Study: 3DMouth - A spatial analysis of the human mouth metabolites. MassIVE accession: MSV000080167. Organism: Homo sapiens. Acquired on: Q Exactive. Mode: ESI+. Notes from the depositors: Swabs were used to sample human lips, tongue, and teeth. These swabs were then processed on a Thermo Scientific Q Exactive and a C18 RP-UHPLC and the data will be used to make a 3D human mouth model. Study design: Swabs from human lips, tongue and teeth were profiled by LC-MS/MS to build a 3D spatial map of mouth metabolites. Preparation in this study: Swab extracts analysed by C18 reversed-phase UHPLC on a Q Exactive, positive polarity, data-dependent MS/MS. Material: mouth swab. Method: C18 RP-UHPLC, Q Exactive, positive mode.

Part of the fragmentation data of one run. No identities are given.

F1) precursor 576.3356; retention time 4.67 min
mz=83.0861 | intensity=6;
mz=89.0601 | intensity=3;
mz=103.0757 | intensity=4;
mz=111.0440 | intensity=1;
mz=123.0917 | intensity=15;
mz=133.0858 | intensity=1;
mz=147.1014 | intensity=1;
mz=149.0708 | intensity=17;
mz=150.0745 | intensity=1;
mz=155.0700 | intensity=2;
mz=167.0814 | intensity=100;
mz=168.0850 | intensity=9;
mz=173.0809 | intensity=1;
mz=193.0971 | intensity=1;
mz=219.0762 | intensity=1;
mz=249.1595 | intensity=2;
mz=315.1444 | intensity=6;
mz=316.1472 | intensity=1;
mz=341.1249 | intensity=2;
mz=359.1344 | intensity=45;
mz=360.1376 | intensity=12;
mz=441.2125 | intensity=17;
mz=442.2157 | intensity=5;
mz=523.2904 | intensity=4;
mz=524.2935 | intensity=2;
mz=541.2996 | intensity=1

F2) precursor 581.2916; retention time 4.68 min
mz=87.0446 | intensity=3;
mz=89.0611 | intensity=6;
mz=103.0757 | intensity=9;
mz=111.0456 | intensity=4;
mz=133.0862 | intensity=4;
mz=145.0737 | intensity=4;
mz=147.1013 | intensity=3;
mz=155.0701 | intensity=21;
mz=173.0808 | intensity=9;
mz=217.1069 | intensity=8;
mz=225.0425 | intensity=4;
mz=289.1525 | intensity=3;
mz=293.1369 | intensity=28;
mz=294.1398 | intensity=7;
mz=337.1266 | intensity=51;
mz=338.1296 | intensity=11;
mz=363.1048 | intensity=5;
mz=381.1165 | intensity=25;
mz=382.1188 | intensity=6;
mz=389.1794 | intensity=3;
mz=433.2054 | intensity=3;
mz=437.2156 | intensity=14;
mz=438.2196 | intensity=5;
mz=463.1952 | intensity=3;
mz=481.2054 | intensity=34;
mz=482.2081 | intensity=12;
mz=565.2802 | intensity=4;
mz=581.2936 | intensity=100

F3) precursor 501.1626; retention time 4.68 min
mz=87.0445 | intensity=5;
mz=89.0601 | intensity=16;
mz=103.0757 | intensity=14;
mz=111.0443 | intensity=3;
mz=133.0858 | intensity=9;
mz=147.1013 | intensity=4;
mz=149.0725 | intensity=2;
mz=155.0701 | intensity=8;
mz=163.0275 | intensity=12;
mz=173.0831 | intensity=4;
mz=177.1146 | intensity=2;
mz=181.0410 | intensity=3;
mz=203.0258 | intensity=2;
mz=217.1067 | intensity=3;
mz=235.0886 | intensity=2;
mz=255.0534 | intensity=11;
mz=257.0688 | intensity=6;
mz=273.0640 | intensity=46;
mz=274.0676 | intensity=6;
mz=275.0806 | intensity=5;
mz=291.0746 | intensity=9;
mz=345.1215 | intensity=14;
mz=346.1331 | intensity=2;
mz=417.2202 | intensity=2;
mz=455.1582 | intensity=7;
mz=473.1696 | intensity=10;
mz=474.1734 | intensity=3;
mz=501.1633 | intensity=100

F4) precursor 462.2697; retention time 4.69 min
mz=83.0505 | intensity=10;
mz=87.0454 | intensity=4;
mz=89.0612 | intensity=7;
mz=101.0600 | intensity=8;
mz=103.0758 | intensity=7;
mz=111.0443 | intensity=35;
mz=127.0769 | intensity=4;
mz=129.0547 | intensity=17;
mz=147.0671 | intensity=4;
mz=149.0732 | intensity=6;
mz=155.0701 | intensity=100;
mz=156.0736 | intensity=12;
mz=173.0807 | intensity=64;
mz=174.0868 | intensity=6;
mz=183.1045 | intensity=4;
mz=217.1068 | intensity=40;
mz=227.1312 | intensity=5;
mz=251.0841 | intensity=8;
mz=261.1324 | intensity=8;
mz=273.0642 | intensity=10;
mz=345.1553 | intensity=12;
mz=361.1220 | intensity=4;
mz=389.1872 | intensity=7;
mz=397.6702 | intensity=4;
mz=417.2113 | intensity=63;
mz=418.2234 | intensity=4;
mz=430.6762 | intensity=5;
mz=462.2751 | intensity=11

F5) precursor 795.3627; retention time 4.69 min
mz=83.0497 | intensity=5;
mz=89.0602 | intensity=2;
mz=101.0600 | intensity=3;
mz=111.0443 | intensity=19;
mz=127.0755 | intensity=4;
mz=129.0546 | intensity=7;
mz=149.0709 | intensity=3;
mz=155.0701 | intensity=100;
mz=156.0735 | intensity=8;
mz=173.0807 | intensity=57;
mz=174.0841 | intensity=5;
mz=193.0970 | intensity=4;
mz=199.0963 | intensity=4;
mz=217.1068 | intensity=44;
mz=218.1102 | intensity=5;
mz=231.1126 | intensity=3;
mz=259.1074 | intensity=10;
mz=261.1331 | intensity=5;
mz=303.1338 | intensity=2;
mz=345.1540 | intensity=4;
mz=389.1801 | intensity=15;
mz=390.1836 | intensity=3;
mz=433.2063 | intensity=23;
mz=434.2095 | intensity=5;
mz=561.2547 | intensity=2;
mz=605.2814 | intensity=3;
mz=649.3062 | intensity=6;
mz=650.3081 | intensity=2

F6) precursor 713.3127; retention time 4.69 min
mz=83.0505 | intensity=6;
mz=89.0602 | intensity=11;
mz=103.0757 | intensity=5;
mz=107.0705 | intensity=6;
mz=111.0443 | intensity=21;
mz=127.0756 | intensity=4;
mz=129.0547 | intensity=6;
mz=133.0876 | intensity=5;
mz=137.0599 | intensity=4;
mz=155.0701 | intensity=100;
mz=156.0734 | intensity=7;
mz=173.0808 | intensity=34;
mz=199.0963 | intensity=5;
mz=217.1068 | intensity=43;
mz=218.1140 | intensity=4;
mz=219.0761 | intensity=37;
mz=220.0795 | intensity=4;
mz=225.0428 | intensity=4;
mz=261.1329 | intensity=12;
mz=263.1021 | intensity=3;
mz=281.1131 | intensity=7;
mz=325.1396 | intensity=4;
mz=389.1794 | intensity=10;
mz=433.2063 | intensity=22;
mz=434.2096 | intensity=5;
mz=477.2322 | intensity=4;
mz=697.3624 | intensity=3;
mz=713.3124 | intensity=6

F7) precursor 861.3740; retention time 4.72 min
mz=83.0497 | intensity=6;
mz=107.0705 | intensity=8;
mz=111.0443 | intensity=23;
mz=129.0547 | intensity=6;
mz=149.0709 | intensity=37;
mz=155.0701 | intensity=100;
mz=156.0735 | intensity=8;
mz=173.0807 | intensity=32;
mz=175.0502 | intensity=9;
mz=175.0868 | intensity=9;
mz=193.0971 | intensity=32;
mz=213.1020 | intensity=15;
mz=217.1069 | intensity=37;
mz=219.0762 | intensity=43;
mz=220.0796 | intensity=6;
mz=241.0967 | intensity=7;
mz=259.1075 | intensity=35;
mz=260.1108 | intensity=5;
mz=261.1334 | intensity=7;
mz=281.1125 | intensity=5;
mz=303.1334 | intensity=6;
mz=323.1131 | intensity=7;
mz=365.1703 | intensity=23;
mz=366.1732 | intensity=5;
mz=391.1479 | intensity=6;
mz=433.2062 | intensity=16;
mz=581.2673 | intensity=6;
mz=861.3721 | intensity=41

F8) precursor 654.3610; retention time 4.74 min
mz=83.0497 | intensity=7;
mz=89.0602 | intensity=24;
mz=101.0601 | intensity=7;
mz=103.0757 | intensity=7;
mz=111.0443 | intensity=27;
mz=129.0546 | intensity=17;
mz=133.0859 | intensity=14;
mz=137.0597 | intensity=6;
mz=155.0701 | intensity=100;
mz=156.0735 | intensity=10;
mz=173.0807 | intensity=72;
mz=174.0841 | intensity=6;
mz=187.0963 | intensity=30;
mz=201.1118 | intensity=6;
mz=217.1069 | intensity=30;
mz=227.1273 | intensity=12;
mz=261.1329 | intensity=18;
mz=345.1545 | intensity=6;
mz=373.1855 | intensity=10;
mz=389.1797 | intensity=12;
mz=403.1950 | intensity=7;
mz=417.2115 | intensity=9;
mz=433.2063 | intensity=8;
mz=461.2370 | intensity=10;
mz=505.2628 | intensity=7;
mz=637.3420 | intensity=13;
mz=638.3461 | intensity=6;
mz=654.3694 | intensity=5

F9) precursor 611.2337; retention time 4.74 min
mz=83.0497 | intensity=2;
mz=87.0452 | intensity=1;
mz=89.0602 | intensity=7;
mz=101.0603 | intensity=2;
mz=103.0757 | intensity=7;
mz=111.0442 | intensity=5;
mz=129.0543 | intensity=3;
mz=133.0858 | intensity=5;
mz=147.1019 | intensity=2;
mz=155.0701 | intensity=16;
mz=173.0808 | intensity=13;
mz=174.0841 | intensity=2;
mz=216.0894 | intensity=1;
mz=217.1071 | intensity=6;
mz=259.1096 | intensity=1;
mz=261.1326 | intensity=3;
mz=277.1157 | intensity=3;
mz=373.1922 | intensity=1;
mz=417.2188 | intensity=1;
mz=425.1789 | intensity=7;
mz=426.1879 | intensity=1;
mz=451.1577 | intensity=4;
mz=452.1702 | intensity=1;
mz=567.2420 | intensity=11;
mz=568.2455 | intensity=3;
mz=593.3179 | intensity=2;
mz=594.3298 | intensity=2;
mz=611.2317 | intensity=100

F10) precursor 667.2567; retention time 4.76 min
mz=83.0497 | intensity=2;
mz=89.0602 | intensity=2;
mz=101.0600 | intensity=1;
mz=103.0756 | intensity=1;
mz=107.0706 | intensity=1;
mz=111.0443 | intensity=5;
mz=127.0753 | intensity=1;
mz=129.0546 | intensity=2;
mz=155.0701 | intensity=30;
mz=173.0807 | intensity=14;
mz=193.0966 | intensity=1;
mz=199.0965 | intensity=1;
mz=217.1068 | intensity=12;
mz=219.0762 | intensity=15;
mz=237.0866 | intensity=1;
mz=261.1330 | intensity=5;
mz=263.1022 | intensity=1;
mz=281.1126 | intensity=2;
mz=325.1395 | intensity=2;
mz=345.1537 | intensity=2;
mz=389.1801 | intensity=6;
mz=391.1470 | intensity=1;
mz=433.2062 | intensity=3;
mz=435.1752 | intensity=4;
mz=493.2142 | intensity=2;
mz=501.1822 | intensity=1;
mz=519.1899 | intensity=2;
mz=667.2579 | intensity=100

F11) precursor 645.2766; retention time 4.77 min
mz=83.0496 | intensity=8;
mz=89.0601 | intensity=13;
mz=107.0705 | intensity=20;
mz=111.0442 | intensity=34;
mz=129.0546 | intensity=7;
mz=149.0709 | intensity=72;
mz=155.0701 | intensity=100;
mz=156.0734 | intensity=8;
mz=173.0808 | intensity=44;
mz=175.0500 | intensity=13;
mz=175.0864 | intensity=11;
mz=193.0970 | intensity=51;
mz=213.1020 | intensity=16;
mz=215.1176 | intensity=8;
mz=217.1068 | intensity=76;
mz=218.1100 | intensity=9;
mz=219.0761 | intensity=91;
mz=220.0795 | intensity=11;
mz=231.1126 | intensity=7;
mz=255.1332 | intensity=8;
mz=259.1074 | intensity=38;
mz=261.1328 | intensity=11;
mz=281.1128 | intensity=17;
mz=323.1133 | intensity=20;
mz=365.1701 | intensity=41;
mz=366.1736 | intensity=9;
mz=367.1387 | intensity=8;
mz=645.2747 | intensity=8

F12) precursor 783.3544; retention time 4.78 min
mz=83.0497 | intensity=9;
mz=99.0445 | intensity=12;
mz=101.0602 | intensity=7;
mz=111.0443 | intensity=49;
mz=129.0547 | intensity=19;
mz=149.0729 | intensity=22;
mz=155.0701 | intensity=100;
mz=156.0736 | intensity=8;
mz=173.0807 | intensity=57;
mz=175.0501 | intensity=6;
mz=185.0834 | intensity=19;
mz=193.0970 | intensity=24;
mz=213.1020 | intensity=11;
mz=217.1070 | intensity=39;
mz=219.0763 | intensity=7;
mz=229.1069 | intensity=12;
mz=231.1125 | intensity=11;
mz=241.0972 | intensity=7;
mz=259.1074 | intensity=41;
mz=260.1107 | intensity=7;
mz=303.1335 | intensity=8;
mz=365.1701 | intensity=27;
mz=401.1803 | intensity=37;
mz=402.1844 | intensity=8;
mz=433.2067 | intensity=9;
mz=617.2796 | intensity=16;
mz=618.2829 | intensity=6;
mz=783.3543 | intensity=11

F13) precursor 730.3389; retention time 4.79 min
mz=83.0497 | intensity=5;
mz=89.0601 | intensity=6;
mz=107.0705 | intensity=12;
mz=111.0442 | intensity=20;
mz=129.0546 | intensity=4;
mz=155.0701 | intensity=100;
mz=156.0734 | intensity=9;
mz=173.0807 | intensity=38;
mz=199.0963 | intensity=5;
mz=217.1068 | intensity=64;
mz=218.1101 | intensity=7;
mz=219.0761 | intensity=74;
mz=220.0795 | intensity=9;
mz=261.1328 | intensity=18;
mz=263.1023 | intensity=6;
mz=281.1127 | intensity=21;
mz=282.1160 | intensity=4;
mz=323.1690 | intensity=4;
mz=325.1389 | intensity=9;
mz=376.1329 | intensity=9;
mz=389.1798 | intensity=9;
mz=391.1487 | intensity=6;
mz=433.2063 | intensity=50;
mz=434.2095 | intensity=12;
mz=435.1728 | intensity=10;
mz=607.2493 | intensity=5;
mz=713.3118 | intensity=18;
mz=714.3147 | intensity=9

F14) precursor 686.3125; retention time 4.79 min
mz=83.0496 | intensity=5;
mz=89.0601 | intensity=4;
mz=107.0705 | intensity=4;
mz=111.0442 | intensity=17;
mz=129.0546 | intensity=5;
mz=155.0701 | intensity=100;
mz=156.0734 | intensity=9;
mz=173.0807 | intensity=43;
mz=174.0841 | intensity=4;
mz=199.0963 | intensity=4;
mz=217.1068 | intensity=48;
mz=218.1103 | intensity=6;
mz=219.0761 | intensity=74;
mz=220.0795 | intensity=9;
mz=237.0865 | intensity=7;
mz=261.1328 | intensity=23;
mz=263.1022 | intensity=7;
mz=281.1127 | intensity=12;
mz=325.1389 | intensity=10;
mz=389.1799 | intensity=26;
mz=390.1832 | intensity=5;
mz=391.1470 | intensity=5;
mz=433.2063 | intensity=12;
mz=435.1749 | intensity=13;
mz=436.1782 | intensity=4;
mz=477.2322 | intensity=7;
mz=669.2857 | intensity=19;
mz=670.2885 | intensity=8

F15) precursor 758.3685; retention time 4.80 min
mz=83.0497 | intensity=4;
mz=89.0601 | intensity=8;
mz=107.0705 | intensity=11;
mz=111.0443 | intensity=20;
mz=129.0547 | intensity=4;
mz=155.0701 | intensity=100;
mz=156.0735 | intensity=9;
mz=173.0807 | intensity=38;
mz=199.0963 | intensity=5;
mz=217.1068 | intensity=60;
mz=218.1104 | intensity=6;
mz=219.0761 | intensity=70;
mz=220.0793 | intensity=8;
mz=261.1328 | intensity=17;
mz=263.1024 | intensity=5;
mz=281.1127 | intensity=22;
mz=323.1701 | intensity=4;
mz=325.1391 | intensity=8;
mz=389.1800 | intensity=9;
mz=391.1486 | intensity=7;
mz=433.2064 | intensity=51;
mz=434.2097 | intensity=11;
mz=435.1732 | intensity=11;
mz=477.2318 | intensity=4;
mz=497.2123 | intensity=4;
mz=607.2489 | intensity=6;
mz=713.3117 | intensity=22;
mz=714.3144 | intensity=8

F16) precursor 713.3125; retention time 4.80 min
mz=83.0496 | intensity=6;
mz=89.0601 | intensity=6;
mz=107.0705 | intensity=10;
mz=111.0443 | intensity=23;
mz=127.0754 | intensity=4;
mz=129.0546 | intensity=4;
mz=155.0701 | intensity=100;
mz=156.0735 | intensity=9;
mz=173.0807 | intensity=36;
mz=174.0840 | intensity=3;
mz=175.0501 | intensity=3;
mz=199.0962 | intensity=5;
mz=217.1068 | intensity=57;
mz=218.1101 | intensity=7;
mz=219.0761 | intensity=68;
mz=220.0794 | intensity=8;
mz=261.1329 | intensity=14;
mz=263.1023 | intensity=6;
mz=281.1126 | intensity=16;
mz=325.1388 | intensity=9;
mz=347.1599 | intensity=3;
mz=389.1800 | intensity=9;
mz=391.1485 | intensity=4;
mz=433.2063 | intensity=36;
mz=434.2096 | intensity=10;
mz=435.1733 | intensity=8;
mz=477.2320 | intensity=3;
mz=713.3120 | intensity=8

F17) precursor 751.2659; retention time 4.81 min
mz=87.0454 | intensity=1;
mz=89.0612 | intensity=1;
mz=103.0758 | intensity=2;
mz=111.0453 | intensity=1;
mz=133.0873 | intensity=1;
mz=149.0732 | intensity=1;
mz=155.0702 | intensity=2;
mz=163.0297 | intensity=1;
mz=173.0831 | intensity=1;
mz=217.1099 | intensity=1;
mz=219.0800 | intensity=1;
mz=251.0795 | intensity=4;
mz=273.0640 | intensity=4;
mz=291.0797 | intensity=1;
mz=317.0908 | intensity=2;
mz=361.1165 | intensity=6;
mz=376.1398 | intensity=1;
mz=427.1283 | intensity=2;
mz=471.1620 | intensity=1;
mz=533.1971 | intensity=1;
mz=751.2672 | intensity=100

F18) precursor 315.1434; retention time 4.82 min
mz=81.0705 | intensity=1;
mz=83.0496 | intensity=10;
mz=83.0860 | intensity=2;
mz=89.0239 | intensity=1;
mz=99.0444 | intensity=41;
mz=100.0477 | intensity=2;
mz=101.0601 | intensity=2;
mz=111.0442 | intensity=8;
mz=113.0599 | intensity=4;
mz=127.0754 | intensity=8;
mz=129.0546 | intensity=3;
mz=129.0912 | intensity=1;
mz=137.0596 | intensity=2;
mz=155.0701 | intensity=100;
mz=156.0734 | intensity=10;
mz=268.2995 | intensity=1;
mz=271.1171 | intensity=4;
mz=315.1437 | intensity=19

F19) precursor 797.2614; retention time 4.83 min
mz=87.0445 | intensity=3;
mz=111.0442 | intensity=2;
mz=130.1588 | intensity=2;
mz=145.0168 | intensity=2;
mz=155.0701 | intensity=9;
mz=163.0275 | intensity=8;
mz=173.0811 | intensity=3;
mz=181.0382 | intensity=3;
mz=207.0538 | intensity=2;
mz=217.1066 | intensity=4;
mz=219.0767 | intensity=1;
mz=251.0798 | intensity=81;
mz=252.0830 | intensity=8;
mz=255.0532 | intensity=4;
mz=273.0640 | intensity=22;
mz=274.0667 | intensity=3;
mz=291.0746 | intensity=5;
mz=299.0797 | intensity=1;
mz=317.0903 | intensity=7;
mz=361.1164 | intensity=100;
mz=362.1199 | intensity=16;
mz=363.1222 | intensity=1;
mz=433.2052 | intensity=2;
mz=471.1533 | intensity=23;
mz=472.1563 | intensity=5;
mz=577.2167 | intensity=5

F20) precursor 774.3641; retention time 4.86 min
mz=83.0504 | intensity=6;
mz=89.0611 | intensity=8;
mz=107.0717 | intensity=7;
mz=111.0456 | intensity=18;
mz=128.1452 | intensity=11;
mz=129.0564 | intensity=5;
mz=149.0726 | intensity=5;
mz=155.0701 | intensity=100;
mz=156.0757 | intensity=8;
mz=173.0807 | intensity=34;
mz=217.1071 | intensity=36;
mz=219.0762 | intensity=53;
mz=220.0832 | intensity=7;
mz=251.0839 | intensity=6;
mz=261.1331 | intensity=21;
mz=273.0652 | intensity=8;
mz=281.1133 | intensity=8;
mz=325.1447 | intensity=7;
mz=389.1878 | intensity=6;
mz=418.1614 | intensity=30;
mz=418.6625 | intensity=15;
mz=433.2059 | intensity=14;
mz=435.1829 | intensity=6;
mz=450.1646 | intensity=36;
mz=450.6661 | intensity=21;
mz=451.1760 | intensity=7;
mz=477.2330 | intensity=15;
mz=757.3336 | intensity=7

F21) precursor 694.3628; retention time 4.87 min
mz=83.0495 | intensity=5;
mz=83.0859 | intensity=2;
mz=101.0601 | intensity=2;
mz=111.0442 | intensity=14;
mz=127.0753 | intensity=3;
mz=129.0544 | intensity=3;
mz=155.0701 | intensity=100;
mz=156.0732 | intensity=3;
mz=173.0806 | intensity=27;
mz=199.0965 | intensity=3;
mz=217.1067 | intensity=36;
mz=218.1103 | intensity=1;
mz=261.1331 | intensity=3;
mz=345.1558 | intensity=2;
mz=389.1801 | intensity=6;
mz=433.2061 | intensity=5;
mz=561.2556 | intensity=1;
mz=605.2797 | intensity=7;
mz=649.3056 | intensity=69;
mz=650.3090 | intensity=7;
mz=651.3110 | intensity=1;
mz=694.3629 | intensity=8

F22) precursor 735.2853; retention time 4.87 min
mz=83.0495 | intensity=3;
mz=87.0557 | intensity=3;
mz=88.0762 | intensity=14;
mz=111.0442 | intensity=7;
mz=127.0753 | intensity=2;
mz=129.0544 | intensity=3;
mz=130.1590 | intensity=17;
mz=131.1626 | intensity=3;
mz=149.0710 | intensity=6;
mz=155.0701 | intensity=59;
mz=156.0733 | intensity=5;
mz=173.0807 | intensity=16;
mz=217.1069 | intensity=18;
mz=218.1101 | intensity=2;
mz=219.0760 | intensity=3;
mz=233.0911 | intensity=3;
mz=251.0798 | intensity=9;
mz=252.0827 | intensity=4;
mz=273.0641 | intensity=5;
mz=274.0674 | intensity=2;
mz=361.1161 | intensity=4;
mz=362.1201 | intensity=3;
mz=389.1793 | intensity=3;
mz=605.2794 | intensity=3;
mz=649.3057 | intensity=22;
mz=650.3083 | intensity=9;
mz=691.3038 | intensity=2;
mz=735.2927 | intensity=100

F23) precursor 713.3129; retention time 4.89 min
mz=83.0496 | intensity=6;
mz=89.0602 | intensity=6;
mz=101.0600 | intensity=3;
mz=107.0705 | intensity=9;
mz=111.0443 | intensity=20;
mz=127.0755 | intensity=4;
mz=129.0547 | intensity=5;
mz=155.0701 | intensity=100;
mz=156.0735 | intensity=10;
mz=173.0808 | intensity=35;
mz=174.0840 | intensity=3;
mz=175.0501 | intensity=3;
mz=199.0964 | intensity=4;
mz=217.1068 | intensity=48;
mz=218.1102 | intensity=6;
mz=219.0762 | intensity=64;
mz=220.0795 | intensity=8;
mz=237.0866 | intensity=3;
mz=261.1329 | intensity=11;
mz=263.1024 | intensity=5;
mz=281.1127 | intensity=12;
mz=325.1390 | intensity=7;
mz=347.1594 | intensity=3;
mz=389.1803 | intensity=7;
mz=433.2064 | intensity=25;
mz=434.2098 | intensity=6;
mz=435.1734 | intensity=5;
mz=713.3125 | intensity=5

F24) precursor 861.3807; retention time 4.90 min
mz=83.0496 | intensity=6;
mz=89.0601 | intensity=5;
mz=107.0704 | intensity=8;
mz=111.0442 | intensity=23;
mz=129.0546 | intensity=6;
mz=149.0708 | intensity=41;
mz=155.0700 | intensity=100;
mz=156.0733 | intensity=9;
mz=173.0807 | intensity=29;
mz=175.0501 | intensity=8;
mz=175.0864 | intensity=10;
mz=193.0969 | intensity=32;
mz=213.1019 | intensity=12;
mz=215.1176 | intensity=5;
mz=217.1067 | intensity=38;
mz=219.0760 | intensity=45;
mz=220.0793 | intensity=5;
mz=231.1124 | intensity=6;
mz=241.0966 | intensity=6;
mz=259.1072 | intensity=36;
mz=260.1104 | intensity=6;
mz=261.1328 | intensity=7;
mz=281.1127 | intensity=5;
mz=303.1331 | intensity=6;
mz=323.1131 | intensity=9;
mz=365.1699 | intensity=23;
mz=366.1731 | intensity=5;
mz=433.2059 | intensity=13

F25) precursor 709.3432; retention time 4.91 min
mz=83.0496 | intensity=5;
mz=83.0860 | intensity=2;
mz=89.0238 | intensity=1;
mz=89.0601 | intensity=1;
mz=101.0600 | intensity=2;
mz=111.0442 | intensity=14;
mz=113.0598 | intensity=1;
mz=127.0754 | intensity=4;
mz=129.0547 | intensity=4;
mz=137.0597 | intensity=2;
mz=155.0701 | intensity=100;
mz=156.0734 | intensity=6;
mz=173.0807 | intensity=28;
mz=174.0840 | intensity=2;
mz=199.0963 | intensity=3;
mz=217.1068 | intensity=30;
mz=218.1101 | intensity=2;
mz=261.1328 | intensity=5;
mz=345.1539 | intensity=2;
mz=389.1799 | intensity=4;
mz=433.2064 | intensity=4;
mz=605.2797 | intensity=5;
mz=606.2837 | intensity=1;
mz=649.3055 | intensity=21;
mz=650.3092 | intensity=7;
mz=693.3318 | intensity=15;
mz=694.3353 | intensity=3

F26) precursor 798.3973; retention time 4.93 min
mz=83.0497 | intensity=6;
mz=89.0602 | intensity=6;
mz=111.0443 | intensity=16;
mz=127.0754 | intensity=4;
mz=129.0547 | intensity=6;
mz=137.0596 | intensity=3;
mz=149.0708 | intensity=4;
mz=155.0701 | intensity=100;
mz=156.0734 | intensity=11;
mz=173.0807 | intensity=34;
mz=174.0842 | intensity=4;
mz=193.0970 | intensity=6;
mz=199.0965 | intensity=4;
mz=213.1021 | intensity=3;
mz=217.1068 | intensity=29;
mz=218.1102 | intensity=3;
mz=231.1125 | intensity=6;
mz=241.0968 | intensity=3;
mz=259.1074 | intensity=21;
mz=260.1108 | intensity=6;
mz=261.1335 | intensity=7;
mz=303.1335 | intensity=6;
mz=365.1702 | intensity=3;
mz=389.1805 | intensity=5;
mz=433.2064 | intensity=7;
mz=649.3055 | intensity=3;
mz=781.3840 | intensity=9;
mz=782.3874 | intensity=5

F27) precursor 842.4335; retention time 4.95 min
mz=83.0497 | intensity=6;
mz=89.0602 | intensity=10;
mz=101.0601 | intensity=3;
mz=109.0651 | intensity=2;
mz=111.0443 | intensity=16;
mz=127.0754 | intensity=4;
mz=129.0547 | intensity=4;
mz=133.0860 | intensity=4;
mz=137.0596 | intensity=5;
mz=155.0701 | intensity=100;
mz=156.0734 | intensity=9;
mz=173.0807 | intensity=37;
mz=174.0842 | intensity=3;
mz=181.0858 | intensity=2;
mz=199.0964 | intensity=5;
mz=217.1068 | intensity=30;
mz=218.1104 | intensity=4;
mz=261.1330 | intensity=9;
mz=305.1591 | intensity=2;
mz=389.1804 | intensity=6;
mz=433.2066 | intensity=8;
mz=477.2321 | intensity=2;
mz=605.2801 | intensity=4;
mz=649.3053 | intensity=3;
mz=693.3311 | intensity=4;
mz=781.3855 | intensity=2;
mz=825.4103 | intensity=9;
mz=826.4132 | intensity=5

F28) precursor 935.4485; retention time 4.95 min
mz=155.0701 | intensity=2;
mz=173.0831 | intensity=1;
mz=217.1101 | intensity=1;
mz=233.9960 | intensity=1;
mz=288.2942 | intensity=1;
mz=573.2981 | intensity=1;
mz=719.3561 | intensity=1;
mz=935.4446 | intensity=100

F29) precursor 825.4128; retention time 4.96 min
mz=83.0496 | intensity=7;
mz=83.0860 | intensity=2;
mz=89.0238 | intensity=1;
mz=89.0601 | intensity=10;
mz=101.0600 | intensity=3;
mz=109.0651 | intensity=2;
mz=111.0443 | intensity=16;
mz=113.0598 | intensity=2;
mz=127.0754 | intensity=4;
mz=129.0546 | intensity=6;
mz=133.0859 | intensity=4;
mz=137.0596 | intensity=5;
mz=155.0701 | intensity=100;
mz=156.0734 | intensity=9;
mz=173.0807 | intensity=34;
mz=174.0840 | intensity=3;
mz=181.0856 | intensity=2;
mz=199.0963 | intensity=4;
mz=217.1068 | intensity=27;
mz=218.1101 | intensity=3;
mz=261.1329 | intensity=8;
mz=305.1590 | intensity=2;
mz=345.1540 | intensity=2;
mz=389.1801 | intensity=6;
mz=433.2063 | intensity=6;
mz=434.2097 | intensity=1;
mz=605.2798 | intensity=2;
mz=649.3056 | intensity=2

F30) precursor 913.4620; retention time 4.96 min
mz=81.0704 | intensity=2;
mz=83.0497 | intensity=7;
mz=89.0602 | intensity=14;
mz=101.0600 | intensity=3;
mz=109.0650 | intensity=3;
mz=111.0443 | intensity=17;
mz=113.0598 | intensity=2;
mz=127.0754 | intensity=5;
mz=129.0546 | intensity=5;
mz=133.0859 | intensity=6;
mz=137.0596 | intensity=6;
mz=155.0701 | intensity=100;
mz=156.0734 | intensity=8;
mz=173.0807 | intensity=34;
mz=174.0840 | intensity=3;
mz=181.0857 | intensity=3;
mz=199.0963 | intensity=5;
mz=217.1068 | intensity=26;
mz=218.1101 | intensity=3;
mz=243.1224 | intensity=2;
mz=261.1328 | intensity=9;
mz=305.1591 | intensity=2;
mz=345.1540 | intensity=2;
mz=389.1801 | intensity=6;
mz=433.2064 | intensity=6;
mz=477.2324 | intensity=2;
mz=605.2794 | intensity=2;
mz=649.3055 | intensity=2
